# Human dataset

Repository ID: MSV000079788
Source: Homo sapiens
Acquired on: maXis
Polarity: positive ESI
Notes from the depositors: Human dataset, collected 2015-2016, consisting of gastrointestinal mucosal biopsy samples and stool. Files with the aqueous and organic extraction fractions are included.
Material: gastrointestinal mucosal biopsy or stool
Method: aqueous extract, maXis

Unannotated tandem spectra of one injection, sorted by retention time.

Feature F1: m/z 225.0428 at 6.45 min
151.0222,7
191.0006,59
192.0009,26
192.9986,12
207.0323,49
208.0325,21
209.0114,74
210.0122,25
211.0077,17
225.0423,100

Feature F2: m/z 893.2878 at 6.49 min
120.0798,100
129.1016,86
136.0745,45
159.0862,26
169.1330,29
171.1118,27
215.1021,35
215.1378,41
229.1184,26
731.3813,31

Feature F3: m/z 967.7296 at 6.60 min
120.0798,100
129.1022,77
136.0757,43
187.1050,42
215.1366,30
235.1030,37
244.0912,36
329.1934,30
716.4390,30
716.9416,33

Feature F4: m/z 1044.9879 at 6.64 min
120.0800,100
129.1027,78
187.0708,26
199.0716,26
242.1488,31
259.1100,37
564.2756,25
823.5054,28
840.3891,28
940.0497,26

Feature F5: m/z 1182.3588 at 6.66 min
120.0814,68
129.1020,100
136.0736,44
242.1457,40
772.9891,38
823.5070,37
823.9983,54
889.5278,34
996.5876,34
997.0877,35

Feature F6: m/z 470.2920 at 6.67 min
75.0114,6
149.0240,8
207.0327,7
240.9708,7
245.0812,100
246.0854,34
247.0851,7
258.9687,6
263.0965,6
470.2910,25

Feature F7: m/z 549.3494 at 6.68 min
104.1088,13
125.0005,16
149.0240,15
184.0747,100
185.0775,13
186.0068,13
195.0126,11
232.0562,11
325.0659,12
441.5423,11

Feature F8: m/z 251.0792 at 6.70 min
121.0306,12
139.0209,6
148.9700,6
149.0259,100
150.0308,10
166.9820,8
178.9792,9
193.9958,7
195.0162,12
225.0486,5

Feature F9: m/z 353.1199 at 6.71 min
121.0067,6
130.0120,13
139.0175,7
149.0257,17
167.9995,21
177.0052,24
186.0104,43
195.0162,100
204.0216,40
223.0479,10

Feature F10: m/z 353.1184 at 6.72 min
130.0108,10
139.0163,6
149.0247,16
167.9978,20
177.0038,24
186.0092,45
195.0148,100
204.0198,37
209.0293,6
223.0455,14

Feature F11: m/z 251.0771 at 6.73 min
121.0291,12
130.0099,7
139.0159,11
149.0245,100
150.0277,12
166.9823,17
178.9818,8
193.9957,8
195.0144,12
204.0172,8

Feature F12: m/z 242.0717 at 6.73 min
121.0059,34
121.0275,36
130.0108,51
139.0161,47
149.0239,100
172.0102,22
195.0135,32
204.0214,21
207.0330,37
225.0485,20

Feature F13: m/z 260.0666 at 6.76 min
93.9908,32
102.9949,21
130.0117,38
139.0164,44
149.0258,100
177.0052,28
186.0105,43
195.0157,98
204.0205,69
243.0576,19

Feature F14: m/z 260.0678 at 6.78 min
112.0012,29
130.0116,56
139.0168,36
149.0263,64
177.0054,27
181.0184,19
186.0104,39
195.0165,100
204.0212,30
207.0370,19

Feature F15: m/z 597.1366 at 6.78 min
233.0144,13
251.0267,10
269.0384,12
281.0549,56
282.0592,6
299.0656,100
300.0692,13
301.0721,6
317.0765,21
393.0540,17

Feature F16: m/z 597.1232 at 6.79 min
225.0402,6
233.0116,9
251.0210,10
269.0314,13
281.0493,51
282.0527,8
299.0598,100
300.0629,15
317.0695,30
393.0448,13

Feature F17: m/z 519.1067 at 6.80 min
149.0224,40
207.0315,81
225.0418,92
233.0114,76
243.0557,45
251.0211,60
269.0312,100
297.0169,44
315.0302,54
333.0376,83

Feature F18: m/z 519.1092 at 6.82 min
189.0224,56
207.0316,76
225.0432,77
233.0115,49
243.0548,40
251.0217,51
269.0331,100
297.0181,36
315.0298,81
333.0419,44

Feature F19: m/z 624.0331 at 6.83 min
393.9696,3
475.9935,3
477.9882,5
540.0057,11
558.0153,4
622.0308,100

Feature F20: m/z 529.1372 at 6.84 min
149.0233,16
207.0319,15
225.0434,27
233.0100,29
251.0247,33
269.0321,52
287.0458,20
307.0485,100
325.0584,81
326.0620,16

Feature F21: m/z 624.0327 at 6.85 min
393.9696,3
477.9879,5
540.0050,13
558.0150,4
622.0292,100

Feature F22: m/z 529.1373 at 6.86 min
189.0215,26
207.0307,30
225.0413,23
233.0118,40
251.0227,31
269.0327,67
307.0485,50
308.0485,20
325.0590,100
326.0603,20

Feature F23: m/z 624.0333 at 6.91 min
393.9688,4
477.9885,5
540.0053,12
558.0153,4
622.0292,100

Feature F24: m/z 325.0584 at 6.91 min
93.9890,17
149.0225,40
150.0238,18
177.0002,30
186.0057,34
195.0116,100
204.0147,41
209.0298,19
225.0430,22
251.0822,16

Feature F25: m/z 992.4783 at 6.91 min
110.0703,42
120.0805,77
129.1015,100
130.0627,45
136.0734,54
159.0918,60
235.1045,39
245.0925,42
262.1047,42
344.1613,39

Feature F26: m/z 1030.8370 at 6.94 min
120.0792,49
130.0642,32
159.0919,100
245.0944,77
344.1622,57
347.2275,48
475.2846,61
542.2252,42
574.3558,37
707.3050,36

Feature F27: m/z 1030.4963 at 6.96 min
120.0798,43
147.1122,37
159.0897,100
244.0892,33
245.0920,86
344.1597,52
347.2256,45
475.2812,73
542.2209,43
707.2959,31

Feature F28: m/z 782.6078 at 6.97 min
104.0526,31
120.0788,68
129.1008,100
136.0741,56
157.0968,32
159.0887,34
173.1261,36
197.1264,25
216.1378,24
231.0937,25

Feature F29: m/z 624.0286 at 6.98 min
393.9667,4
455.9826,3
477.9843,6
540.0012,13
558.0108,5
622.0247,100

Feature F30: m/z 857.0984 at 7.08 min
120.0802,63
129.1021,100
130.0660,39
136.0759,61
157.1310,28
159.0905,77
185.1255,28
186.1215,25
197.1284,26
226.1525,26

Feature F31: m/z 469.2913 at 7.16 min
149.0240,4
245.0776,100
246.0799,17
247.0814,3

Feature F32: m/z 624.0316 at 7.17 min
393.9705,3
475.9908,4
477.9882,5
540.0052,12
558.0140,5
622.0287,100

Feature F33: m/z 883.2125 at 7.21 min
110.0718,28
120.0802,100
129.1014,88
136.0749,51
159.0895,29
187.1429,24
197.1265,22
205.0975,35
216.0967,31
716.4358,26

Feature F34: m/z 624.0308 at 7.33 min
393.9701,3
475.9916,3
477.9876,6
540.0046,12
558.0152,4
622.0291,100

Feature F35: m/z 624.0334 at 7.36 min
393.9686,3
455.9865,3
475.9916,3
477.9875,6
540.0049,14
558.0147,5
622.0287,100

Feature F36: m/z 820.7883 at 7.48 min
120.0799,37
129.1018,100
130.0643,27
136.0738,39
159.0908,35
185.1322,27
201.1225,29
227.1216,24
244.1214,29
373.1791,24

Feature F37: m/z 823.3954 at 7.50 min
110.0702,31
120.0807,42
129.1022,100
136.0747,45
159.0910,41
185.0559,27
185.0900,41
226.1215,31
245.0777,30
648.3425,27

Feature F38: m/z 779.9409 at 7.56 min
110.0700,27
120.0800,100
129.1011,83
130.0636,43
136.0761,59
159.0905,42
183.1496,27
199.1070,24
215.1365,31
229.1144,22

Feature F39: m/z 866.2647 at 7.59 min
120.0798,33
129.1009,33
130.0631,13
136.0759,24
137.0756,18
159.0905,32
167.0816,13
235.1095,12
245.0785,100
246.0807,13

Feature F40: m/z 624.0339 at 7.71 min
393.9683,3
477.9875,5
540.0048,13
558.0162,4
622.0293,100

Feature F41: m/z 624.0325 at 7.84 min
393.9706,3
477.9889,5
540.0052,13
558.0162,5
622.0291,100

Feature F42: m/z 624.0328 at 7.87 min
393.9695,3
477.9883,6
540.0046,13
558.0144,4
622.0287,100

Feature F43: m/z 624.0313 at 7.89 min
393.9698,4
455.9869,3
475.9929,4
477.9880,5
540.0056,13
558.0153,4
622.0292,100

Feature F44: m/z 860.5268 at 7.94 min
120.0808,100
129.1002,61
136.0757,36
157.1328,31
187.0816,31
195.1152,37
201.1200,31
227.0581,31
244.0894,40
279.0953,31

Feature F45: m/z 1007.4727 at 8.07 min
120.0808,100
129.1000,45
131.1113,20
136.0771,23
181.0972,20
186.0902,19
216.0977,20
400.1816,22
783.4457,20
823.5089,23

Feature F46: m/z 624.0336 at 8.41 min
393.9706,3
477.9888,6
540.0043,13
558.0152,4
622.0293,100

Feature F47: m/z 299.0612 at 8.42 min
225.0466,14
248.9882,23
249.9875,13
265.0157,18
266.9973,29
281.0504,18
282.2780,100
283.0305,19
284.0372,14
299.0634,26

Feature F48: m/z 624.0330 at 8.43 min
477.9872,4
540.0047,11
558.0146,4
622.0291,100

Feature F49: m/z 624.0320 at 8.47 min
477.9890,4
540.0054,12
558.0145,3
622.0286,100

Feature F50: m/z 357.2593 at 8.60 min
133.0714,8
136.9282,8
160.9566,7
213.9583,9
229.1942,10
237.0668,8
274.8202,9
311.9540,8
337.7914,8
357.2619,100

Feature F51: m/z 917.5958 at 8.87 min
120.0786,20
159.0904,16
266.2850,19
339.2877,100
340.2922,24
438.3000,34
439.3020,20
462.2968,27
480.3079,88
481.3074,19

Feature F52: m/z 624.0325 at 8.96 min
393.9697,4
455.9864,3
477.9884,5
540.0049,13
558.0145,5
622.0288,100
624.0331,3

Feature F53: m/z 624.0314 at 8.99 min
393.9700,3
477.9863,5
540.0048,12
558.0161,5
622.0285,100

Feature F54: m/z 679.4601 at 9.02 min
120.0828,12
129.1040,15
161.0373,10
184.0741,24
193.0938,12
339.9612,10
355.1595,12
405.2175,12
527.2311,11
679.4601,100

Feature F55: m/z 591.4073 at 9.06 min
184.0724,13
207.1487,10
281.9773,8
290.1670,8
307.9506,9
378.1057,11
513.3149,9
545.9971,10
589.7237,9
591.4056,100

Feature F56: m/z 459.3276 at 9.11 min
136.9282,8
144.0763,8
160.0601,8
233.0107,8
277.9330,9
345.0378,8
378.7358,8
417.2361,15
426.1932,8
459.3253,100

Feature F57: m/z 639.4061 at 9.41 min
117.8925,8
184.0727,47
226.9728,7
249.9979,7
273.1373,8
287.1411,12
291.0887,7
335.1276,8
587.3608,8
639.4078,100

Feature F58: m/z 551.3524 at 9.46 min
111.0432,7
145.0610,9
184.0723,59
185.9899,8
372.1920,7
393.7323,6
420.7367,7
424.9836,7
496.3415,7
551.3554,100

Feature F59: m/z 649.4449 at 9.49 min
157.8971,8
184.0722,44
227.1615,8
228.1902,7
297.0230,8
375.2469,8
395.2047,8
492.8031,7
517.1002,7
649.4477,100

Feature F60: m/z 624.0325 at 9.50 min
393.9702,4
455.9855,4
475.9914,3
477.9884,5
540.0044,12
558.0150,5
622.0290,100
